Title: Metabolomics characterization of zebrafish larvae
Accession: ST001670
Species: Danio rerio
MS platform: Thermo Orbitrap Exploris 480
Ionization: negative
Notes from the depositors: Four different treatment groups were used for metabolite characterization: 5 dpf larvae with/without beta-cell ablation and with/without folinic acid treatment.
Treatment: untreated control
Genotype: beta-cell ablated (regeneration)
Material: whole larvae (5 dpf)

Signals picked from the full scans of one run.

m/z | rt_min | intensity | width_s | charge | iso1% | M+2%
405.178 | 2.54 | 1.2e5 | 5 | - | - | -
329.176 | 2.54 | 9.4e4 | 4 | - | - | -
136.991 | 2.54 | 8.2e4 | 9 | - | - | -
89.612 | 2.54 | 7.7e4 | 3 | - | - | -
110.000 | 2.54 | 5.8e4 | 18 | - | - | -
356.074 | 2.56 | 3.9e5 | 5 | - | - | -
292.122 | 2.56 | 3.1e5 | 8 | 1 | 18 | -
821.516 | 2.56 | 2.2e5 | 10 | - | - | -
97.948 | 2.56 | 1.7e5 | 7 | - | - | -
297.280 | 2.56 | 1.2e5 | 16 | - | - | -
259.155 | 2.56 | 1.2e5 | 5 | - | - | -
221.039 | 2.56 | 1.1e5 | 5 | - | - | -
259.002 | 2.56 | 1.1e5 | 4 | - | - | -
306.102 | 2.56 | 1.0e5 | 4 | - | - | -
98.059 | 2.56 | 8.1e4 | 5 | - | - | -
400.921 | 2.56 | 7.9e4 | 4 | - | - | -
510.068 | 2.56 | 7.5e4 | 3 | - | - | -
322.978 | 2.56 | 6.9e4 | 5 | - | - | -
95.057 | 2.56 | 6.9e4 | 3 | - | - | -
271.119 | 2.56 | 6.5e4 | 26 | - | - | -
846.528 | 2.56 | 5.9e4 | 12 | - | - | -
404.175 | 2.56 | 5.8e4 | 5 | - | - | -
267.081 | 2.57 | 2.1e5 | 5 | - | - | -
253.026 | 2.57 | 6.6e4 | 3 | - | - | -
206.049 | 2.58 | 5.8e5 | 5 | 1 | 8 | -
262.075 | 2.58 | 4.2e5 | 5 | - | - | -
269.082 | 2.58 | 3.0e5 | 4 | - | - | -
120.057 | 2.58 | 2.3e5 | 5 | - | - | -
163.077 | 2.58 | 9.6e4 | 4 | - | - | -
161.489 | 2.58 | 9.1e4 | 4 | - | - | -
258.992 | 2.58 | 9.0e4 | 5 | - | - | -
202.090 | 2.58 | 5.7e4 | 5 | - | - | -
309.171 | 2.59 | 4.3e5 | 5 | - | - | -
820.513 | 2.59 | 3.4e5 | 10 | - | - | -
209.045 | 2.59 | 1.9e5 | 6 | - | - | -
125.900 | 2.59 | 1.6e5 | 8 | - | - | -
372.276 | 2.59 | 1.4e5 | 10 | - | - | -
256.192 | 2.59 | 1.1e5 | 4 | - | - | -
239.966 | 2.59 | 1.0e5 | 9 | - | - | -
273.008 | 2.59 | 1.0e5 | 3 | - | - | -
329.197 | 2.59 | 9.9e4 | 4 | - | - | -
273.065 | 2.59 | 8.7e4 | 3 | - | - | -
236.106 | 2.59 | 5.9e4 | 8 | - | - | -
398.076 | 2.60 | 5.7e5 | 3 | 1 | 14 | -
89.024 | 2.60 | 5.0e5 | 3 | - | - | -
869.517 | 2.60 | 4.3e5 | 7 | 1 | 42 | -
88.004 | 2.60 | 3.9e5 | 15 | - | - | -
238.076 | 2.60 | 2.7e5 | 5 | 1 | 11 | -
397.187 | 2.60 | 2.4e5 | 4 | 1 | 29 | -
809.514 | 2.60 | 2.3e5 | 13 | - | - | -
185.118 | 2.60 | 2.0e5 | 9 | 1 | 18 | -
222.023 | 2.60 | 1.8e5 | 6 | - | - | -
223.798 | 2.60 | 1.7e5 | 7 | - | - | -
304.117 | 2.60 | 1.5e5 | 3 | 2 | 37 | -
265.095 | 2.60 | 1.5e5 | 7 | - | - | -
221.800 | 2.60 | 1.2e5 | 5 | - | - | -
132.868 | 2.60 | 1.1e5 | 10 | - | - | -
396.061 | 2.60 | 9.4e4 | 4 | - | - | -
225.796 | 2.60 | 8.7e4 | 7 | - | - | -
831.501 | 2.60 | 8.5e4 | 14 | - | - | -
364.143 | 2.60 | 6.9e4 | 16 | - | - | -
237.090 | 2.60 | 6.6e4 | 4 | - | - | -
144.923 | 2.60 | 6.5e4 | 10 | - | - | -
340.286 | 2.60 | 5.9e4 | 5 | - | - | -
92.726 | 2.60 | 5.6e4 | 4 | - | - | -
375.039 | 2.61 | 4.8e5 | 5 | 1 | 17 | -
202.546 | 2.61 | 3.3e5 | 5 | 2 | 22 | -
213.113 | 2.61 | 3.0e5 | 6 | 1 | 14 | -
201.150 | 2.61 | 2.8e5 | 5 | - | - | -
446.096 | 2.61 | 2.6e5 | 5 | 1 | 26 | -
98.172 | 2.61 | 1.3e5 | 3 | - | - | -
454.103 | 2.61 | 1.3e5 | 5 | - | - | -
122.976 | 2.61 | 1.1e5 | 12 | - | - | -
545.279 | 2.61 | 8.9e4 | 7 | 1 | 38 | -
867.540 | 2.61 | 8.8e4 | 5 | 1 | 44 | -
312.987 | 2.61 | 8.7e4 | 5 | - | - | -
188.065 | 2.61 | 8.5e4 | 5 | - | - | -
337.035 | 2.61 | 8.4e4 | 5 | - | - | -
398.291 | 2.61 | 8.4e4 | 10 | - | - | -
406.100 | 2.61 | 7.6e4 | 3 | - | - | -
172.958 | 2.61 | 7.1e4 | 6 | - | - | -
85.004 | 2.62 | 4.9e5 | 5 | - | - | -
161.009 | 2.62 | 3.4e5 | 8 | - | - | -
239.060 | 2.62 | 3.1e5 | 7 | - | - | -
159.030 | 2.62 | 1.9e5 | 5 | - | - | -
71.014 | 2.62 | 1.7e5 | 5 | - | - | -
181.062 | 2.62 | 1.0e5 | 4 | - | - | -
195.078 | 2.62 | 7.1e4 | 5 | - | - | -
218.013 | 2.62 | 5.6e4 | 4 | - | - | -
117.019 | 2.63 | 5.8e5 | 7 | - | - | -
89.024 | 2.63 | 5.3e5 | 6 | - | - | -
123.902 | 2.63 | 3.2e5 | 9 | - | - | -
115.076 | 2.63 | 1.6e5 | 5 | - | - | -
164.047 | 2.63 | 1.3e5 | 7 | - | - | -
214.833 | 2.63 | 1.1e5 | 5 | - | - | -
212.835 | 2.63 | 1.0e5 | 5 | - | - | -
172.991 | 2.63 | 6.1e4 | 3 | - | - | -
758.497 | 2.63 | 5.8e4 | 12 | - | - | -
116.929 | 2.65 | 6.3e5 | 5 | - | - | -
257.176 | 2.65 | 4.7e5 | 5 | 1 | 13 | -
